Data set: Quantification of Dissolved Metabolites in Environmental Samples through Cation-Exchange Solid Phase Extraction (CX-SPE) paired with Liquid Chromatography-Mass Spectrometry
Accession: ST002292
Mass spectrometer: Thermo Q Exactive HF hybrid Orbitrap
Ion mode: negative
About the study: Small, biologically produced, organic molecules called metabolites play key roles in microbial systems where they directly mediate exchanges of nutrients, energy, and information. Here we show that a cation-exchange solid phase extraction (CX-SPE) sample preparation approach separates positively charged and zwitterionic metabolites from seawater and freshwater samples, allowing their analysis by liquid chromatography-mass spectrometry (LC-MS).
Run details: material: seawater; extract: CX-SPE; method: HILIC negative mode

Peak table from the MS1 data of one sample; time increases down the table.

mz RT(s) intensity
108.044 135 6.1e4
206.082 135 5.8e4
242.104 135 5.4e4
83.049 135 5.1e4
80.916 135 4.8e4
172.097 135 4.5e4
111.044 135 4.4e4
264.088 135 4.3e4
181.062 135 4.1e4
196.098 135 3.7e4
194.082 135 3.6e4
181.025 135 3.6e4
189.077 136 1.4e5
192.066 136 1.1e5
170.082 136 8.7e4
140.071 136 8.6e4
126.055 136 6.2e4
203.129 136 5.5e4
99.044 136 5.1e4
171.029 136 5.0e4
155.107 136 4.4e4
168.066 136 4.0e4
504.192 137 3.6e4
312.171 138 1.3e5
114.935 139 2.1e5
156.066 139 9.9e4
164.035 139 7.0e4
122.071 139 4.7e4
61.009 139 3.7e4
210.059 140 2.7e5
227.129 140 5.7e4
243.088 140 5.6e4
310.130 140 4.3e4
68.024 140 4.2e4
420.171 141 7.6e4
88.987 141 5.3e4
158.016 141 4.0e4
503.208 141 3.8e4
143.034 142 1.3e5
312.012 142 7.0e4
227.185 142 6.9e4
82.960 142 5.8e4
66.009 143 2.2e5
122.035 143 2.2e5
177.078 143 1.6e5
108.019 143 1.4e5
69.008 143 9.7e4
104.024 143 8.5e4
84.019 143 8.3e4
99.055 143 6.5e4
139.050 143 5.4e4
256.087 144 1.8e5
167.053 144 1.4e5
151.006 144 1.0e5
123.067 144 9.8e4
123.019 144 5.1e4
134.046 144 4.0e4
100.039 145 1.2e5
196.065 145 1.2e5
238.072 145 9.4e4
184.109 145 7.4e4
144.975 145 6.3e4
76.987 145 5.6e4
170.101 145 5.2e4
100.003 145 4.9e4
94.004 145 4.8e4
170.027 145 4.5e4
116.034 145 3.8e4
124.001 145 3.7e4
272.019 146 1.5e5
72.992 146 7.5e4
128.034 146 6.7e4
61.003 146 5.3e4
183.004 146 4.9e4
139.937 146 4.8e4
215.010 146 4.5e4
379.138 146 4.5e4
178.054 146 4.3e4
393.010 146 4.2e4
241.218 146 4.0e4
395.091 146 3.9e4
118.050 146 3.8e4
112.014 146 3.6e4
173.035 147 3.5e4
61.009 147 3.8e4
129.030 148 4.8e4
197.083 148 4.3e4
261.114 148 3.8e4
146.054 148 3.6e4
186.078 149 2.9e5
122.035 149 2.8e5
114.935 149 2.3e5
90.009 149 2.1e5
175.062 149 2.0e5
138.066 149 1.8e5
198.078 149 1.8e5
144.056 149 1.8e5
146.072 149 1.7e5
89.013 149 1.5e5
133.040 149 1.2e5
114.019 149 1.2e5
174.067 149 7.8e4
191.057 149 6.1e4
142.040 149 5.8e4
164.046 149 5.4e4
115.029 149 5.0e4
188.057 149 5.0e4
150.030 149 4.8e4
111.008 149 4.7e4
138.030 149 4.5e4
225.077 149 4.0e4
195.926 151 5.9e4
87.019 151 3.7e4
194.906 152 9.8e4
199.073 153 5.0e4
260.130 153 3.7e4
170.061 154 5.9e4
229.037 154 3.8e4
61.003 155 1.5e5
156.056 155 7.8e4
148.062 155 6.3e4
174.954 155 6.2e4
135.030 155 5.5e4
211.062 155 3.5e4
243.088 156 4.2e4
208.043 156 4.1e4
208.934 157 1.6e5
232.925 157 8.4e4
212.878 157 7.4e4
211.277 157 7.3e4
61.005 157 5.0e4
207.050 157 4.2e4
237.090 157 4.1e4
147.056 157 3.6e4
134.071 158 1.2e5
227.179 158 6.5e4
117.045 158 4.7e4
193.073 158 4.0e4
149.083 158 3.8e4
79.029 159 7.2e4
152.046 159 5.2e4
120.019 159 4.3e4
217.108 159 3.6e4
212.132 160 7.8e4
76.987 160 7.4e4
109.051 160 5.7e4
200.057 160 4.6e4
146.965 161 9.0e4
100.960 161 4.5e4
204.089 162 5.5e4
151.062 162 5.2e4
84.027 162 4.6e4
201.089 162 3.8e4
389.814 163 1.9e5
61.017 163 9.4e4
286.912 163 6.8e4
235.954 163 6.5e4
103.039 163 4.3e4
116.024 164 1.3e5
158.072 164 5.7e4
210.932 164 5.6e4
243.100 164 5.5e4
230.105 164 5.5e4
199.062 164 4.3e4
162.078 165 1.3e5
136.942 165 4.2e4
160.062 166 7.9e4
227.174 166 7.7e4
98.035 166 6.2e4
123.019 166 4.9e4
122.071 166 4.7e4
154.061 166 4.6e4
92.032 166 4.5e4
328.156 167 4.4e4
308.902 168 1.1e5
239.113 168 5.0e4
129.055 169 1.0e5
421.169 169 7.5e4
88.039 169 4.3e4
153.030 169 3.7e4
224.944 170 6.8e4
257.240 170 4.7e4
133.059 171 6.3e4
110.939 171 4.4e4
339.905 172 2.8e5
169.833 172 1.9e5
168.058 172 1.4e5
175.923 172 3.8e4
167.053 173 1.4e5
235.122 173 1.3e5
173.926 173 1.1e5
81.952 173 1.1e5
528.005 173 6.2e4
105.935 173 5.6e4
223.798 173 5.1e4
147.019 173 4.8e4
265.158 173 4.6e4
203.869 173 4.6e4
139.537 173 4.5e4
127.896 173 4.4e4
